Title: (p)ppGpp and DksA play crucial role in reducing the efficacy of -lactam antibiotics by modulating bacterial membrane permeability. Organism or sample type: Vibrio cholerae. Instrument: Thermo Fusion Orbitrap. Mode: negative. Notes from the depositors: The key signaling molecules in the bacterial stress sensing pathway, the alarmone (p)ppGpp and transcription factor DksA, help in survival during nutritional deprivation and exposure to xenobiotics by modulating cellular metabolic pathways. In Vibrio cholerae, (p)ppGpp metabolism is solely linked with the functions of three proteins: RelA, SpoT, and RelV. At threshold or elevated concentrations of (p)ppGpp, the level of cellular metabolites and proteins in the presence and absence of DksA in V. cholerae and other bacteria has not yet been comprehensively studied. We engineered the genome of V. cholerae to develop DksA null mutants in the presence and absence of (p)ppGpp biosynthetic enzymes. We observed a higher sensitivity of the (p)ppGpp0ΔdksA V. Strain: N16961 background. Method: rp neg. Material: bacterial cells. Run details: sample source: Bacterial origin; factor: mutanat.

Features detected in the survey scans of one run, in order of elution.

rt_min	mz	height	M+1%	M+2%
11.84	262.9924	1.1e4	-	-
11.84	172.8679	1.0e4	-	-
11.84	126.8809	1.0e4	-	-
11.84	418.8946	9.6e3	-	-
11.84	212.9792	9.2e3	-	-
11.84	290.9343	8.6e3	-	-
11.84	344.9792	8.3e3	-	-
11.84	136.8915	5.7e3	-	-
11.87	434.8721	2.5e4	-	-
11.87	799.4542	2.3e4	44	-
11.87	164.8361	1.9e4	-	-
11.87	777.5039	1.6e4	40	-
11.87	676.4927	1.2e4	-	-
11.87	772.4689	1.2e4	-	-
11.87	296.8824	1.1e4	-	-
11.87	799.4862	9.4e3	-	-
11.87	243.8899	8.2e3	-	-
11.87	136.9322	8.1e3	-	-
11.87	917.4324	7.9e3	-	-
11.87	881.4782	5.7e3	-	-
11.90	389.8918	3.2e4	-	-
11.90	570.8471	3.1e4	-	-
11.90	294.8854	2.9e4	-	-
11.90	502.8597	2.8e4	-	-
11.90	173.8312	2.7e4	-	-
11.90	424.9116	2.2e4	-	-
11.90	138.8708	2.2e4	-	-
11.90	328.8808	2.1e4	-	-
11.90	362.8728	2.1e4	-	-
11.90	182.8610	1.8e4	-	-
11.90	170.8708	1.4e4	-	-
11.90	308.9071	1.1e4	-	-
11.90	140.8676	1.1e4	-	-
11.90	207.8368	1.1e4	-	-
11.90	327.1914	1.1e4	-	-
11.90	396.8682	1.0e4	-	-
11.90	797.4380	9.9e3	-	-
11.90	826.4732	9.6e3	-	-
11.90	396.1464	9.5e3	-	-
11.90	163.8973	9.2e3	-	-
11.90	410.1620	8.5e3	-	-
11.90	432.8572	8.3e3	-	-
11.90	279.8667	7.2e3	-	-
11.90	150.9468	7.0e3	-	-
11.90	328.8897	6.6e3	-	-
11.90	980.4417	6.3e3	-	-
11.90	390.8743	6.1e3	-	-
11.90	586.8207	5.7e3	-	-
11.93	873.4909	2.3e4	45	-
11.93	638.8346	2.2e4	-	-
11.93	430.8602	2.1e4	-	-
11.93	234.9119	1.9e4	-	-
11.93	338.8941	1.3e4	-	-
11.93	899.5066	1.3e4	68	-
11.93	302.8994	1.2e4	-	-
11.93	330.8777	1.2e4	-	-
11.93	278.9078	1.2e4	-	-
11.93	154.8984	1.1e4	-	-
11.93	201.8481	1.1e4	-	-
11.93	146.9008	1.1e4	-	-
11.93	519.8497	9.8e3	-	-
11.93	260.9023	9.4e3	-	-
11.93	554.8694	9.4e3	-	-
11.93	235.8582	9.3e3	-	-
11.93	320.8865	9.1e3	-	-
11.93	201.8893	7.4e3	-	-
11.93	320.8489	7.2e3	-	-
11.93	560.8180	7.0e3	-	-
11.93	386.8396	7.0e3	-	-
11.93	290.8736	6.8e3	-	-
11.93	622.8570	5.8e3	-	-
11.96	457.8794	2.7e4	-	-
11.96	305.9268	2.1e4	-	-
11.96	498.8477	1.8e4	-	-
11.96	525.8667	1.8e4	-	-
11.96	871.4754	1.7e4	58	-
11.96	218.9824	1.6e4	-	-
11.96	148.9496	1.5e4	-	-
11.96	184.8578	1.4e4	-	-
11.96	593.8543	1.3e4	-	-
11.96	286.9700	1.0e4	-	-
11.96	587.8372	9.0e3	-	-
11.96	322.8870	8.6e3	-	-
11.96	373.9142	8.5e3	-	-
11.96	119.9074	8.0e3	-	-
11.96	246.9366	8.0e3	-	-
11.96	364.8698	7.9e3	-	-
11.96	469.2844	7.8e3	-	-
11.96	813.4693	6.9e3	-	-
11.96	500.8447	5.5e3	-	-
11.99	576.8640	3.2e4	-	-
11.99	138.8691	2.7e4	-	-
11.99	175.9686	2.3e4	-	-
11.99	182.8588	2.2e4	-	-
11.99	188.8939	1.8e4	-	-
11.99	190.8908	1.7e4	-	-
11.99	202.9184	1.5e4	-	-
11.99	216.9372	1.4e4	-	-
11.99	456.8626	1.3e4	-	-
11.99	233.8611	1.3e4	-	-
11.99	144.9039	1.2e4	-	-
11.99	486.8819	1.1e4	-	-
11.99	566.8351	1.1e4	-	-
11.99	358.8610	9.6e3	-	-
11.99	406.8813	9.2e3	-	-
11.99	209.9190	7.7e3	-	-
11.99	332.8765	7.3e3	-	-
11.99	289.9375	6.3e3	-	-
11.99	319.8896	6.2e3	-	-
11.99	248.0802	5.9e3	-	-
11.99	346.8954	5.8e3	-	-
12.02	208.9365	3.1e4	-	-
12.02	181.9174	2.9e4	-	-
12.02	266.9103	1.9e4	-	-
12.02	317.8925	1.7e4	-	-
12.02	199.8492	1.7e4	-	-
12.02	249.9050	1.6e4	-	-
12.02	167.9317	1.6e4	-	-
12.02	334.8977	1.5e4	-	-
12.02	592.8376	1.4e4	-	-
12.02	199.8511	1.3e4	-	-
12.02	91.0140	1.2e4	-	-
12.02	276.9240	1.1e4	-	-
12.02	706.8218	1.1e4	-	-
12.02	384.8633	1.1e4	-	-
12.02	268.9072	1.1e4	-	-
12.02	228.9636	1.0e4	-	-
12.02	388.8747	9.7e3	-	-
12.02	114.9897	9.5e3	-	-
12.02	515.8379	8.9e3	-	-
12.02	270.9060	8.5e3	-	-
12.02	464.8558	8.3e3	-	-
12.02	192.8896	7.5e3	-	-
12.02	379.8631	6.8e3	-	-
12.02	360.8580	6.2e3	-	-
12.02	222.8860	6.1e3	-	-
12.02	774.8094	5.9e3	-	-
12.05	402.8851	1.6e4	-	-
12.05	185.9112	1.5e4	-	-
12.05	370.8870	1.4e4	-	-
12.05	571.2445	1.3e4	-	-
12.05	110.9428	1.3e4	-	-
12.05	92.9278	1.3e4	-	-
12.05	311.9437	1.2e4	-	-
12.05	183.9145	9.6e3	-	-
12.05	324.8689	9.5e3	-	-
12.05	394.8533	9.3e3	-	-
12.05	560.8864	8.9e3	-	-
12.05	112.9397	8.8e3	-	-
12.05	284.9248	8.8e3	-	-
12.05	336.8947	8.7e3	-	-
12.05	661.8416	7.8e3	-	-
12.05	650.7964	7.2e3	-	-
12.05	583.8253	6.3e3	-	-
12.05	398.8651	6.3e3	-	-
12.05	114.9385	6.2e3	-	-
12.05	654.8084	6.1e3	-	-
12.05	216.9220	6.0e3	-	-
12.08	294.9536	3.6e4	-	-
12.08	104.9537	3.5e4	-	-
12.08	463.8962	2.4e4	-	-
12.08	156.9296	2.4e4	-	-
12.08	243.9563	2.1e4	-	-
12.08	644.8515	1.8e4	-	-
12.08	158.9284	1.8e4	-	-
12.08	243.9470	1.8e4	-	-
12.08	385.8801	1.7e4	-	-
12.08	524.8502	1.6e4	-	-
12.08	344.9114	1.3e4	-	-
12.08	479.8699	1.1e4	-	-
12.08	404.8820	1.0e4	-	-
12.08	438.8742	9.4e3	-	-
12.08	218.9344	8.2e3	-	-
12.08	419.8754	7.5e3	-	-
12.08	473.8528	7.2e3	-	-
12.08	441.9018	6.9e3	-	-
12.08	728.8127	6.5e3	-	-
12.08	256.8814	6.1e3	-	-
12.08	354.9094	6.1e3	-	-
12.08	339.8779	5.8e3	-	-
12.08	195.9392	5.4e3	-	-
12.08	702.8103	5.0e3	-	-
12.11	200.9196	2.5e4	-	-
12.11	436.8772	2.4e4	-	-
12.11	582.8810	2.3e4	-	-
12.11	531.8837	1.8e4	-	-
12.11	545.2290	1.5e4	-	-
12.11	379.9311	1.3e4	-	-
12.11	660.8251	1.2e4	-	-
12.11	453.8676	1.1e4	-	-
12.11	614.2736	1.1e4	-	-
12.11	326.8659	9.4e3	-	-
12.11	452.8511	8.8e3	-	-
12.11	474.8693	7.0e3	-	-
12.11	146.9828	6.0e3	-	-
12.11	90.9944	5.8e3	-	-
12.11	292.8708	5.7e3	-	-
12.14	394.8920	3.1e4	-	-
12.14	362.9410	3.0e4	-	-
12.14	157.0117	2.1e4	-	-
12.14	530.8672	2.1e4	-	-
12.14	712.8390	1.1e4	-	-
12.14	352.9123	1.0e4	-	-
12.14	392.8566	9.9e3	-	-
12.14	480.8864	9.2e3	-	-
12.14	228.9030	8.7e3	-	-
12.14	615.8449	7.8e3	-	-
12.14	634.8227	7.5e3	-	-
12.14	260.9164	7.4e3	-	-
12.14	386.8616	7.3e3	-	-
12.14	589.8427	6.2e3	-	-
12.14	640.8401	6.0e3	-	-
12.14	401.8532	5.9e3	-	-
12.14	145.9496	5.3e3	-	-
12.14	609.8279	5.2e3	-	-
12.14	498.9161	5.1e3	-	-
12.17	306.9193	3.3e4	-	-
12.17	174.0019	1.8e4	-	-
12.17	411.8822	1.6e4	-	-
12.17	504.8647	1.4e4	-	-
12.17	492.8990	1.3e4	-	-
12.17	572.8523	1.2e4	-	-
12.17	198.9316	1.0e4	-	-
12.17	227.9668	9.3e3	-	-
12.17	396.8912	8.5e3	-	-
12.17	458.8686	8.3e3	-	-
12.17	159.9818	6.0e3	-	-
12.17	364.9386	5.6e3	-	-
12.17	396.8517	5.4e3	-	-
12.20	514.8935	3.6e4	-	-
12.20	462.8798	2.1e4	-	-
12.20	264.9346	2.1e4	-	-
12.20	598.8548	1.4e4	-	-
12.20	255.9220	1.2e4	-	-
12.20	412.8990	1.2e4	-	-
12.20	547.8576	1.2e4	-	-
12.20	194.9243	1.0e4	-	-
12.20	520.8387	9.7e3	-	-
12.20	635.2609	9.4e3	-	-
12.20	430.9285	8.2e3	-	-
12.20	588.8260	7.6e3	-	-
12.20	281.9248	6.7e3	-	-
12.20	604.8720	6.5e3	-	-
12.20	239.9875	6.4e3	-	-
12.20	387.8768	5.8e3	-	-
12.20	506.8616	5.7e3	-	-
12.20	718.8558	5.3e3	-	-
12.20	393.8940	4.2e3	-	-
12.23	162.9398	1.4e4	-	-
12.23	666.8422	9.1e3	-	-
12.23	510.8816	9.0e3	-	-
12.23	325.9066	7.5e3	-	-
12.23	316.8753	5.7e3	-	-
12.23	376.9038	5.2e3	-	-
12.23	402.8703	5.0e3	-	-
12.23	184.9159	4.6e3	-	-
12.23	230.9000	4.4e3	-	-
12.23	363.9422	4.1e3	-	-
12.23	475.8585	3.5e3	-	-
12.26	332.9222	1.9e4	-	-
12.26	400.9095	1.6e4	-	-
12.26	147.9628	1.3e4	-	-
12.26	349.9123	1.1e4	-	-
12.26	296.8905	1.0e4	-	-
12.26	536.8843	1.0e4	-	-
12.26	391.8969	1.0e4	-	-
12.26	683.8327	5.2e3	-	-
12.26	130.9575	5.1e3	-	-
12.26	464.8785	3.8e3	-	-
12.26	514.8210	3.2e3	-	-
12.29	452.9230	2.7e4	-	-
12.29	240.9288	1.4e4	-	-
12.29	308.9163	1.2e4	-	-
12.29	485.8873	9.9e3	-	-
12.29	118.9306	5.7e3	-	-
12.29	257.9191	5.3e3	-	-
12.29	187.9344	4.6e3	-	-
12.29	470.8726	4.5e3	-	-
12.29	595.8596	3.6e3	-	-
12.29	254.9392	3.4e3	-	-
12.32	417.8997	1.3e4	-	-
12.32	650.8685	1.2e4	-	-
12.32	599.8712	1.1e4	-	-
12.32	204.9568	1.0e4	-	-
12.32	244.9717	8.2e3	-	-
12.32	322.8933	7.9e3	-	-
12.32	553.8746	6.9e3	-	-
12.32	526.8560	4.8e3	-	-
12.32	367.9067	4.6e3	-	-
12.32	366.9024	4.1e3	-	-
12.35	154.9741	2.8e4	-	-
12.35	323.9094	1.6e4	-	-
12.35	468.8970	1.4e4	-	-
12.35	170.9442	1.3e4	-	-
12.35	442.8941	1.2e4	-	-
12.35	390.8809	6.5e3	-	-
12.35	313.8807	6.1e3	-	-
12.35	147.9700	5.3e3	-	-
12.35	621.8621	4.9e3	-	-
12.35	172.9413	4.2e3	-	-
12.35	672.8598	4.1e3	-	-
12.35	554.8905	3.9e3	-	-
12.38	114.9896	1.0e4	-	-
12.38	527.8719	6.8e3	-	-
12.38	667.8589	6.4e3	-	-
12.38	548.8739	6.2e3	-	-
12.38	605.8883	5.8e3	-	-
12.38	656.8858	4.7e3	-	-
12.38	76.9878	4.6e3	-	-
12.38	250.1450	4.2e3	-	-
12.38	222.9490	3.4e3	-	-
12.41	401.9257	2.4e4	-	-
12.41	374.9067	1.7e4	-	-
12.41	588.8981	9.7e3	-	-
12.41	172.9579	5.6e3	-	-
12.44	90.9933	1.3e4	-	-
12.44	537.9006	9.8e3	-	-
12.44	136.8620	7.6e3	-	-
12.44	181.9766	7.1e3	-	-
12.44	339.8835	6.0e3	-	-
12.44	173.5507	5.1e3	-	-
12.44	447.9188	4.9e3	-	-
12.44	236.9293	4.8e3	-	-
12.44	173.1182	4.6e3	-	-
12.44	91.2347	4.2e3	-	-
12.44	494.8361	2.5e3	-	-
12.47	91.0140	2.0e4	-	-
12.47	166.9941	5.5e3	-	-
12.47	364.8779	4.6e3	-	-
12.47	306.9243	3.1e3	-	-
12.49	520.9105	1.5e4	-	-
12.49	184.9503	7.1e3	-	-
12.49	330.9209	5.5e3	-	-
12.49	566.9035	3.2e3	-	-
12.52	90.9926	1.7e4	-	-
12.52	280.9383	1.6e4	-	-
12.52	469.9131	1.5e4	-	-
12.55	459.8844	7.8e3	-	-
12.55	201.9324	6.4e3	-	-
12.55	317.9516	5.4e3	-	-
12.55	152.9253	3.7e3	-	-
12.58	171.1026	5.7e3	-	-
12.58	444.8912	4.6e3	-	-
12.58	126.9791	3.8e3	-	-
12.61	511.8528	3.3e3	-	-
12.64	114.9896	8.2e3	-	-
12.64	91.2345	5.9e3	-	-
12.64	340.8997	5.1e3	-	-
12.64	315.8778	3.2e3	-	-
12.67	112.9990	1.5e4	-	-
12.67	155.0712	3.8e3	-	-
12.70	136.9096	6.0e3	-	-
12.70	201.8893	5.6e3	-	-
12.70	298.9434	4.3e3	-	-
12.70	565.0482	4.1e3	-	-
12.70	388.8914	3.6e3	-	-
12.70	220.9660	3.0e3	-	-
12.73	101.0242	3.2e4	-	-
12.73	136.8630	1.6e4	-	-
12.73	91.0140	1.5e4	-	-
12.73	202.9609	5.5e3	-	-
12.73	219.9515	5.3e3	-	-
12.73	327.8594	3.8e3	-	-
12.73	186.9339	2.9e3	-	-
12.76	270.9710	1.5e4	-	-
12.76	234.1581	2.7e3	-	-
12.79	96.9599	2.9e4	-	-
12.79	320.9534	6.8e3	-	-
12.79	136.9835	4.1e3	-	-
12.79	203.8863	3.7e3	-	-
12.79	588.6563	3.6e3	-	-
12.79	377.0055	3.4e3	-	-
12.82	90.9953	1.1e4	-	-
12.82	114.9896	7.4e3	-	-
12.82	164.9984	6.3e3	-	-
12.82	143.1076	3.8e3	-	-
12.82	124.0402	3.6e3	-	-
12.82	306.9242	3.3e3	-	-
12.85	192.9934	3.2e4	-	-
12.85	112.0038	3.5e3	-	-
12.85	408.8872	3.3e3	-	-
12.88	242.9759	1.0e4	-	-
12.88	507.8760	3.8e3	-	-
12.88	141.0192	3.7e3	-	-
12.88	125.0355	3.2e3	-	-
12.91	525.1285	4.8e3	-	-
12.91	421.8838	4.4e3	-	-
12.91	193.9519	3.4e3	-	-
12.91	286.9189	3.2e3	-	-
12.94	91.0139	1.5e4	-	-
12.94	90.7730	5.6e3	-	-
12.94	318.9298	4.6e3	-	-
12.97	282.9410	6.1e3	-	-
12.97	354.9453	4.8e3	-	-
12.97	255.2331	4.5e3	-	-
12.97	401.8527	3.9e3	-	-
12.97	194.9886	3.5e3	-	-
12.97	348.9283	3.4e3	-	-
12.97	201.1133	3.4e3	-	-
13.00	196.9439	1.7e4	-	-
